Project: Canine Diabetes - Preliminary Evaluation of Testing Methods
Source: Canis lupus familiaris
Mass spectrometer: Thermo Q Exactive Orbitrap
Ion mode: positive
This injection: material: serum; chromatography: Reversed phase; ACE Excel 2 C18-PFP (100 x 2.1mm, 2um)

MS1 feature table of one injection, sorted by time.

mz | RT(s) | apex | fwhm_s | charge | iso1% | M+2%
122.538 | 127 | 9.9e4 | 5 | - | - | -
221.023 | 127 | 9.8e4 | 5 | - | - | -
230.033 | 127 | 9.6e4 | 5 | - | - | -
221.982 | 127 | 9.2e4 | 5 | - | - | -
125.023 | 127 | 9.1e4 | 6 | - | - | -
203.971 | 127 | 8.1e4 | 5 | - | - | -
226.082 | 128 | 2.6e5 | 4 | - | - | -
208.064 | 128 | 1.2e5 | 5 | - | - | -
280.090 | 128 | 5.3e5 | 5 | - | - | -
188.091 | 128 | 2.8e5 | 4 | - | - | -
515.209 | 129 | 7.8e5 | 3 | 1 | 26 | -
124.051 | 129 | 3.6e5 | 4 | - | - | -
181.108 | 129 | 3.3e5 | 5 | - | - | -
537.191 | 129 | 2.5e5 | 3 | - | - | -
157.097 | 129 | 2.4e5 | 4 | - | - | -
166.053 | 129 | 2.0e5 | 4 | - | - | -
182.030 | 129 | 1.7e5 | 3 | - | - | -
188.035 | 129 | 1.4e5 | 4 | - | - | -
211.111 | 129 | 1.3e5 | 3 | - | - | -
397.169 | 129 | 9.9e4 | 4 | - | - | -
134.027 | 129 | 9.5e4 | 3 | - | - | -
143.058 | 129 | 8.6e4 | 3 | - | - | -
140.962 | 130 | 7.9e4 | 63 | - | - | -
139.963 | 131 | 3.7e5 | 309 | - | - | -
485.198 | 131 | 2.8e5 | 4 | - | - | -
507.180 | 131 | 2.5e5 | 3 | - | - | -
190.071 | 131 | 1.2e5 | 4 | - | - | -
123.044 | 131 | 1.1e5 | 79 | - | - | -
455.188 | 132 | 3.5e5 | 3 | - | - | -
114.971 | 132 | 9.4e4 | 63 | - | - | -
129.979 | 132 | 9.1e4 | 69 | - | - | -
101.034 | 132 | 8.4e4 | 80 | - | - | -
477.169 | 132 | 7.0e5 | 4 | 1 | 23 | -
142.085 | 132 | 3.0e5 | 4 | - | - | -
367.158 | 132 | 2.2e5 | 4 | - | - | -
266.053 | 132 | 1.9e5 | 4 | - | - | -
432.236 | 132 | 1.8e5 | 3 | - | - | -
234.064 | 132 | 1.6e5 | 4 | - | - | -
176.980 | 132 | 1.1e5 | 10 | - | - | -
72.081 | 132 | 1.0e5 | 4 | - | - | -
216.054 | 133 | 6.0e5 | 5 | - | - | -
90.055 | 133 | 5.1e5 | 7 | - | - | -
263.196 | 133 | 3.0e5 | 4 | - | - | -
232.027 | 133 | 2.9e5 | 4 | - | - | -
176.066 | 133 | 2.4e5 | 5 | - | - | -
87.093 | 133 | 1.8e5 | 4 | - | - | -
347.148 | 133 | 1.7e5 | 4 | - | - | -
263.159 | 133 | 1.6e5 | 3 | - | - | -
130.086 | 133 | 1.4e5 | 10 | - | - | -
176.091 | 133 | 1.4e5 | 6 | - | - | -
154.047 | 134 | 8.0e5 | 5 | - | - | -
83.060 | 134 | 7.8e5 | 14 | - | - | -
81.521 | 134 | 7.7e5 | 10 | - | - | -
75.031 | 134 | 1.2e5 | 5 | - | - | -
116.947 | 134 | 8.2e4 | 79 | - | - | -
190.118 | 134 | 4.0e5 | 5 | - | - | -
131.946 | 134 | 1.1e5 | 5 | - | - | -
132.248 | 134 | 8.0e4 | 6 | - | - | -
208.064 | 135 | 2.5e5 | 6 | - | - | -
81.014 | 135 | 1.1e5 | 76 | - | - | -
221.092 | 136 | 4.3e5 | 4 | - | - | -
146.081 | 136 | 2.3e5 | 7 | - | - | -
117.518 | 137 | 5.9e5 | 3 | - | - | -
108.512 | 137 | 4.8e5 | 4 | - | - | -
120.020 | 137 | 4.6e5 | 4 | - | - | -
129.026 | 137 | 3.3e5 | 4 | - | - | -
105.037 | 137 | 2.6e5 | 4 | - | - | -
174.991 | 137 | 2.5e5 | 5 | - | - | -
141.015 | 137 | 1.7e5 | 4 | - | - | -
213.979 | 137 | 1.5e5 | 3 | - | - | -
218.958 | 137 | 1.1e5 | 4 | - | - | -
198.007 | 137 | 9.8e4 | 4 | - | - | -
109.032 | 137 | 7.7e4 | 3 | - | - | -
125.096 | 137 | 7.6e4 | 13 | - | - | -
140.023 | 137 | 9.5e5 | 4 | - | - | -
119.034 | 137 | 2.9e5 | 5 | - | - | -
261.027 | 137 | 2.9e5 | 4 | - | - | -
84.081 | 137 | 2.8e5 | 5 | - | - | -
151.531 | 137 | 2.0e5 | 4 | - | - | -
202.985 | 137 | 1.5e5 | 6 | - | - | -
131.018 | 137 | 1.4e5 | 4 | - | - | -
183.041 | 138 | 3.3e5 | 3 | - | - | -
111.030 | 138 | 2.5e5 | 6 | - | - | -
129.055 | 138 | 1.4e5 | 14 | - | - | -
133.544 | 138 | 1.0e5 | 6 | - | - | -
124.028 | 139 | 9.3e5 | 4 | - | - | -
149.018 | 139 | 8.5e5 | 4 | - | - | -
133.535 | 139 | 7.0e5 | 4 | - | - | -
247.048 | 139 | 6.8e5 | 4 | - | - | -
293.054 | 139 | 6.7e5 | 4 | 1 | 10 | -
233.059 | 139 | 4.7e5 | 4 | - | - | -
153.546 | 139 | 4.7e5 | 4 | - | - | -
122.538 | 139 | 4.5e5 | 6 | - | - | -
145.043 | 139 | 4.4e5 | 4 | - | - | -
167.029 | 139 | 4.0e5 | 5 | - | - | -
184.028 | 139 | 3.3e5 | 6 | - | - | -
161.012 | 139 | 3.0e5 | 5 | - | - | -
253.066 | 139 | 2.7e5 | 4 | - | - | -
230.033 | 139 | 2.7e5 | 6 | - | - | -
193.029 | 139 | 2.7e5 | 6 | - | - | -
202.038 | 139 | 2.6e5 | 6 | - | - | -
99.020 | 139 | 2.5e5 | 4 | - | - | -
88.039 | 139 | 2.5e5 | 7 | - | - | -
119.533 | 139 | 2.4e5 | 6 | - | - | -
113.071 | 139 | 2.4e5 | 6 | - | - | -
200.000 | 139 | 2.3e5 | 5 | - | - | -
191.040 | 139 | 2.3e5 | 5 | 1 | 14 | 15
179.022 | 139 | 2.2e5 | 6 | - | - | -
143.001 | 139 | 2.2e5 | 5 | - | - | -
92.517 | 139 | 2.2e5 | 6 | - | - | -
246.005 | 139 | 2.0e5 | 5 | - | - | -
142.540 | 139 | 2.0e5 | 4 | - | - | -
166.017 | 139 | 1.9e5 | 6 | - | - | -
262.013 | 139 | 1.8e5 | 4 | - | - | -
190.045 | 139 | 1.8e5 | 6 | - | - | -
184.992 | 139 | 1.8e5 | 6 | - | - | -
165.034 | 139 | 1.6e5 | 6 | - | - | -
81.009 | 139 | 1.3e5 | 4 | - | - | -
235.012 | 139 | 1.3e5 | 5 | - | - | -
248.042 | 139 | 1.1e5 | 5 | - | - | -
271.029 | 139 | 1.1e5 | 4 | - | - | -
90.015 | 139 | 1.1e5 | 5 | - | - | -
223.020 | 139 | 1.1e5 | 4 | - | - | -
221.982 | 139 | 1.1e5 | 6 | - | - | -
143.106 | 139 | 1.0e5 | 14 | - | - | -
175.018 | 139 | 9.5e4 | 7 | - | - | -
126.026 | 139 | 9.5e4 | 7 | - | - | -
221.023 | 139 | 9.1e4 | 6 | - | - | -
193.000 | 139 | 8.9e4 | 7 | - | - | -
72.004 | 139 | 8.8e4 | 4 | - | - | -
124.530 | 139 | 8.6e4 | 3 | - | - | -
269.030 | 139 | 8.6e4 | 3 | - | - | -
125.045 | 139 | 8.5e4 | 3 | - | - | -
244.997 | 139 | 8.5e4 | 5 | - | - | -
258.056 | 139 | 7.8e4 | 6 | - | - | -
157.122 | 139 | 7.5e4 | 14 | - | - | -
244.092 | 140 | 8.2e5 | 4 | 1 | 10 | -
152.032 | 140 | 7.3e5 | 6 | - | - | -
265.059 | 140 | 3.6e5 | 4 | - | - | -
263.021 | 140 | 2.7e5 | 4 | - | - | -
153.063 | 140 | 2.2e5 | 6 | - | - | -
195.024 | 140 | 1.9e5 | 5 | - | - | -
173.029 | 140 | 1.9e5 | 6 | - | - | -
167.046 | 140 | 1.8e5 | 3 | - | - | -
266.074 | 140 | 1.7e5 | 5 | - | - | -
108.042 | 140 | 1.6e5 | 8 | - | - | -
113.533 | 140 | 1.5e5 | 6 | - | - | -
203.003 | 140 | 1.3e5 | 6 | - | - | -
125.023 | 140 | 1.3e5 | 9 | - | - | -
131.041 | 140 | 1.1e5 | 6 | - | - | -
185.040 | 140 | 1.1e5 | 6 | - | - | -
176.985 | 140 | 1.1e5 | 4 | - | - | -
249.038 | 140 | 9.6e4 | 5 | - | - | -
222.990 | 140 | 7.8e4 | 4 | - | - | -
171.062 | 140 | 1.5e5 | 4 | - | - | -
131.070 | 140 | 1.2e5 | 15 | - | - | -
169.058 | 142 | 4.2e5 | 4 | - | - | -
164.948 | 142 | 1.6e5 | 72 | - | - | -
160.133 | 143 | 1.3e5 | 8 | - | - | -
200.972 | 143 | 1.1e5 | 72 | - | - | -
131.974 | 143 | 1.0e5 | 13 | - | - | -
153.956 | 143 | 9.3e4 | 13 | - | - | -
99.003 | 144 | 2.8e5 | 73 | - | - | -
86.060 | 144 | 2.8e5 | 8 | - | - | -
166.986 | 144 | 1.6e5 | 8 | - | - | -
120.077 | 144 | 1.0e5 | 8 | - | - | -
160.972 | 144 | 9.8e4 | 14 | - | - | -
90.977 | 144 | 8.2e4 | 7 | - | - | -
233.113 | 145 | 9.6e4 | 4 | - | - | -
83.022 | 146 | 2.8e5 | 11 | - | - | -
142.962 | 146 | 1.3e5 | 30 | - | - | -
121.072 | 146 | 1.3e5 | 10 | - | - | -
156.042 | 146 | 1.1e5 | 8 | - | - | -
144.961 | 146 | 1.0e5 | 70 | - | - | -
161.969 | 146 | 1.7e5 | 75 | - | - | -
143.118 | 146 | 1.2e5 | 6 | - | - | -
88.525 | 146 | 1.2e5 | 15 | - | - | -
176.980 | 146 | 1.0e5 | 7 | - | - | -
154.038 | 146 | 9.6e4 | 3 | - | - | -
101.528 | 147 | 1.1e5 | 9 | - | - | -
137.987 | 147 | 9.8e4 | 9 | - | - | -
95.153 | 148 | 9.8e4 | 4 | - | - | -
203.138 | 149 | 5.1e5 | 5 | - | - | -
175.022 | 149 | 3.7e5 | 2 | - | - | -
140.152 | 149 | 2.3e5 | 2 | - | - | -
83.060 | 150 | 7.8e5 | 11 | - | - | -
234.065 | 150 | 2.2e5 | 4 | - | - | -
301.142 | 150 | 1.8e5 | 4 | - | - | -
132.842 | 150 | 1.6e5 | 5 | - | - | -
216.054 | 150 | 8.7e5 | 7 | - | - | -
137.118 | 150 | 6.4e5 | 7 | - | - | -
263.196 | 150 | 6.2e5 | 5 | - | - | -
75.031 | 150 | 4.9e5 | 4 | - | - | -
347.148 | 150 | 4.2e5 | 4 | - | - | -
160.103 | 150 | 4.1e5 | 4 | - | - | -
176.066 | 150 | 3.8e5 | 7 | - | - | -
213.037 | 150 | 3.6e5 | 3 | - | - | -
432.237 | 150 | 3.3e5 | 4 | 1 | 24 | -
191.055 | 150 | 2.6e5 | 6 | - | - | -
73.028 | 150 | 2.0e5 | 7 | - | - | -
